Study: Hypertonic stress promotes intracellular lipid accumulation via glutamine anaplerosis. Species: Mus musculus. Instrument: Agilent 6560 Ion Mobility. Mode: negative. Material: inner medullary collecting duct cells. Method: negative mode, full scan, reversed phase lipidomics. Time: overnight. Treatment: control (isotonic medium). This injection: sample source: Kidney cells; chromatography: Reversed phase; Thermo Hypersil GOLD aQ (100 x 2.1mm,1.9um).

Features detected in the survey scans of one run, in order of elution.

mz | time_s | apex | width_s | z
879.0544 | 1014 | 1.2e4 | 445 | -
899.0563 | 1014 | 1.2e4 | 453 | -
891.0548 | 1014 | 1.2e4 | 454 | -
233.0041 | 1014 | 1.2e4 | 49 | -
845.8281 | 1014 | 9.9e3 | 8 | -
1023.8073 | 1014 | 9.6e3 | 7 | -
329.1606 | 1014 | 8.2e3 | 17 | -
1207.0798 | 1014 | 7.8e3 | 12 | -
735.0436 | 1015 | 1.4e4 | 451 | -
744.9550 | 1015 | 1.4e4 | 105 | -
805.0472 | 1015 | 1.4e4 | 450 | -
315.0063 | 1015 | 1.3e4 | 93 | -
393.0094 | 1015 | 1.3e4 | 101 | -
1144.9274 | 1015 | 1.3e4 | 148 | -
997.7932 | 1015 | 1.2e4 | 5 | -
967.0606 | 1015 | 1.1e4 | 440 | -
211.0000 | 1015 | 1.0e4 | 94 | -
1053.0684 | 1015 | 9.9e3 | 400 | -
1171.0777 | 1015 | 8.6e3 | 24 | -
1203.0794 | 1015 | 8.2e3 | 32 | -
633.0330 | 1016 | 1.5e4 | 446 | -
1051.0675 | 1016 | 9.6e3 | 389 | -
1187.0787 | 1016 | 8.7e3 | 31 | -
1175.0771 | 1016 | 8.7e3 | 51 | -
166.9933 | 1016 | 8.7e3 | 6 | -
185.0815 | 1016 | 8.6e3 | 22 | -
395.0096 | 1017 | 1.8e4 | 444 | -
421.0130 | 1017 | 1.7e4 | 446 | -
479.0209 | 1017 | 1.6e4 | 447 | -
247.0000 | 1017 | 1.5e4 | 447 | -
697.0387 | 1017 | 1.5e4 | 447 | -
633.6526 | 1017 | 1.3e4 | 28 | -
260.9997 | 1017 | 1.1e4 | 22 | -
1396.9320 | 1017 | 9.0e3 | 21 | -
201.1126 | 1017 | 8.9e3 | 10 | -
1123.0731 | 1017 | 8.9e3 | 79 | -
1201.0824 | 1017 | 8.1e3 | 18 | -
289.0066 | 1018 | 1.8e4 | 446 | -
245.0018 | 1018 | 1.5e4 | 29 | -
847.0515 | 1018 | 1.3e4 | 380 | -
